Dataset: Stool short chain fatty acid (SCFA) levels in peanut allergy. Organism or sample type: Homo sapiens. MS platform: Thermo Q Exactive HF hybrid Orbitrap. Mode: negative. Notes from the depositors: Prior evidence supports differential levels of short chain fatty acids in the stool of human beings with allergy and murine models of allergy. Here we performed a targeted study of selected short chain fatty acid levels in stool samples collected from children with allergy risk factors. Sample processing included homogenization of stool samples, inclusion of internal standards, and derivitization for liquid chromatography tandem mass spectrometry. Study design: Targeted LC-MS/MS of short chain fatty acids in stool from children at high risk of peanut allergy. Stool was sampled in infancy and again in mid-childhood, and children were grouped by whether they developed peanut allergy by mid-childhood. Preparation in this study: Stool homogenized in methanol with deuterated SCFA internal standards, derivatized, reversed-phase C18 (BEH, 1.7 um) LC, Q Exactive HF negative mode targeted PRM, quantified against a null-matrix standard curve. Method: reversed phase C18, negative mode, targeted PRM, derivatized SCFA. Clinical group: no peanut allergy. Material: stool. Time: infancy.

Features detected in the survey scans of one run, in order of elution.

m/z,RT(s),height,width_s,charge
339.912,517,6.9e3,3,-
416.848,517,6.6e3,54,-
284.932,517,6.3e3,15,-
210.930,517,5.6e3,12,-
290.040,518,1.4e4,3,-
187.873,518,8.0e3,27,-
168.905,518,6.6e3,10,-
339.912,518,6.1e3,2,-
265.911,518,5.3e3,12,-
170.833,518,6.3e3,37,-
174.997,518,2.1e4,5,-
181.016,518,1.1e4,5,-
352.873,518,7.9e3,37,-
207.984,518,6.3e3,11,-
152.925,518,5.9e3,7,-
289.891,518,5.7e3,11,-
235.991,519,1.6e4,5,-
447.222,519,1.5e4,14,-
211.097,519,9.8e3,23,-
456.128,519,7.7e3,2,-
199.058,519,5.8e3,52,-
163.039,519,5.6e3,14,-
243.011,519,5.6e3,11,-
191.931,519,2.0e4,60,-
423.083,519,1.1e4,3,-
239.015,519,5.1e3,17,-
450.102,519,1.2e4,3,-
346.137,519,1.2e4,3,-
339.885,519,1.2e4,59,-
180.813,519,7.1e3,15,-
492.807,519,5.5e3,3,-
378.148,519,5.1e3,2,-
373.156,519,2.2e4,3,-
287.913,519,5.3e3,29,-
165.931,520,7.2e3,3,-
339.912,521,8.1e3,3,-
165.931,521,5.7e3,2,-
174.914,521,2.1e4,4,-
235.861,521,1.5e4,3,-
241.133,521,8.9e3,4,-
283.947,521,6.5e3,59,-
400.910,521,5.6e3,14,-
413.890,521,1.4e4,61,-
209.919,521,5.1e3,23,-
328.904,522,2.2e4,61,-
417.117,522,1.7e4,3,-
228.964,522,6.4e3,57,-
227.967,522,6.1e3,35,-
447.910,522,5.5e3,2,-
339.912,523,9.4e3,2,-
172.867,523,1.7e4,58,-
165.931,523,6.4e3,4,-
194.966,523,6.2e3,37,-
363.889,523,5.6e3,14,-
215.010,523,2.4e4,4,-
198.093,523,1.5e4,3,-
280.983,523,5.2e3,8,-
368.890,524,2.3e4,61,-
271.902,524,7.8e3,9,-
234.762,524,5.4e3,5,-
434.874,524,5.4e3,2,-
235.991,524,1.6e4,6,-
181.016,524,1.0e4,6,-
190.975,524,5.3e3,4,-
411.882,524,5.2e3,8,-
174.997,525,2.1e4,6,-
488.100,525,1.4e4,3,-
208.073,525,6.1e3,6,-
183.913,526,5.4e3,6,-
189.016,526,5.1e3,11,-
266.079,527,2.6e4,3,-
174.914,527,2.1e4,3,-
235.861,527,1.6e4,3,-
226.900,527,6.7e3,24,-
401.883,527,5.1e3,9,-
168.905,527,7.3e3,11,-
180.813,527,6.6e3,3,-
197.923,527,6.6e3,39,-
249.905,527,5.6e3,5,-
299.064,527,6.7e3,2,-
180.912,527,5.6e3,4,-
265.911,527,5.2e3,2,-
354.896,527,5.2e3,2,-
389.892,527,5.1e3,13,-
407.873,528,9.4e3,28,-
475.861,528,5.9e3,19,-
183.927,528,5.3e3,6,-
410.813,528,5.2e3,2,-
308.899,528,5.2e3,14,-
339.912,528,9.5e3,6,-
228.903,528,6.9e3,59,-
200.919,528,6.6e3,51,-
342.825,528,6.0e3,11,-
207.837,528,2.5e4,59,-
226.928,528,7.2e3,51,-
167.071,528,6.1e3,3,-
152.925,528,5.4e3,12,-
174.997,528,2.1e4,3,-
235.991,528,1.5e4,3,-
204.966,528,1.2e4,62,-
181.016,528,1.0e4,3,-
155.071,528,5.3e3,4,-
243.011,528,5.2e3,3,-
215.010,529,3.0e4,1,-
356.112,529,1.4e4,3,-
365.772,529,9.0e3,4,-
207.984,529,6.8e3,4,-
267.873,529,2.6e4,4,-
494.784,529,1.2e4,3,-
419.108,529,1.2e4,2,-
436.878,529,1.1e4,59,-
361.777,529,9.4e3,5,-
392.089,529,5.9e3,2,-
496.782,529,5.2e3,2,-
289.891,529,5.2e3,5,-
164.835,529,1.2e4,57,-
492.787,529,8.7e3,3,-
295.939,529,7.5e3,3,-
310.858,529,6.1e3,46,-
168.002,530,2.1e4,56,-
174.915,530,2.1e4,2,-
235.862,530,1.6e4,3,-
187.861,530,7.7e3,29,-
356.941,530,5.8e3,52,-
363.774,530,1.4e4,4,-
371.944,531,6.6e3,2,-
323.939,531,5.8e3,25,-
192.971,531,5.1e3,4,-
391.889,531,5.4e3,15,-
174.997,532,2.2e4,4,-
235.990,532,1.6e4,6,-
369.947,532,8.3e3,3,-
207.984,532,6.7e3,11,-
411.855,532,5.4e3,21,-
339.911,532,7.0e3,4,-
227.924,532,6.8e3,58,-
227.129,532,5.6e3,4,-
489.872,532,5.3e3,8,-
363.889,532,5.3e3,13,-
210.884,533,6.7e3,59,-
165.931,533,5.6e3,6,-
174.914,533,2.0e4,4,-
194.988,533,8.9e3,46,-
334.881,534,8.8e3,21,-
288.915,534,5.6e3,5,-
181.016,535,1.0e4,11,-
237.925,535,9.0e3,59,-
206.057,535,6.4e3,3,-
348.122,535,7.8e3,2,-
276.922,535,6.0e3,22,-
348.860,535,5.5e3,21,-
189.016,535,5.1e3,22,-
339.911,536,6.2e3,1,-
189.053,536,5.4e3,6,-
249.905,536,5.2e3,5,-
183.969,536,5.2e3,8,-
174.915,536,1.8e4,2,-
235.863,536,1.3e4,2,-
155.031,536,7.0e3,32,-
168.905,536,6.6e3,4,-
401.122,536,6.8e3,3,-
300.040,536,6.4e3,3,-
318.953,536,5.5e3,5,-
174.996,536,2.1e4,5,-
327.059,536,2.0e4,3,-
300.975,536,6.0e3,17,-
463.897,536,5.8e3,17,-
443.097,536,5.6e3,2,-
254.942,536,5.1e3,2,-
264.063,537,2.7e4,3,-
235.990,537,1.5e4,5,-
339.911,537,6.6e3,1,-
243.011,537,6.1e3,23,-
190.975,537,5.3e3,22,-
223.902,537,9.2e3,29,-
221.903,537,1.2e4,60,-
250.888,537,7.1e3,57,-
183.913,537,5.6e3,8,-
237.111,537,2.1e4,4,-
410.813,538,5.1e3,1,-
234.762,538,7.0e3,21,-
154.014,538,5.5e3,5,-
280.983,538,5.2e3,12,-
438.875,538,5.1e3,12,-
339.912,538,8.7e3,2,-
321.943,538,6.7e3,15,-
363.876,538,5.8e3,35,-
284.932,538,5.7e3,19,-
289.891,538,5.6e3,5,-
242.876,538,5.3e3,14,-
420.842,539,2.9e4,63,-
193.926,539,7.3e3,60,-
190.888,539,5.3e3,8,-
305.099,539,5.3e3,4,-
267.112,539,5.1e3,2,-
302.092,539,1.6e4,3,-
402.090,539,6.2e3,3,-
239.015,539,5.7e3,17,-
344.980,539,2.2e4,34,-
233.947,539,1.8e4,62,-
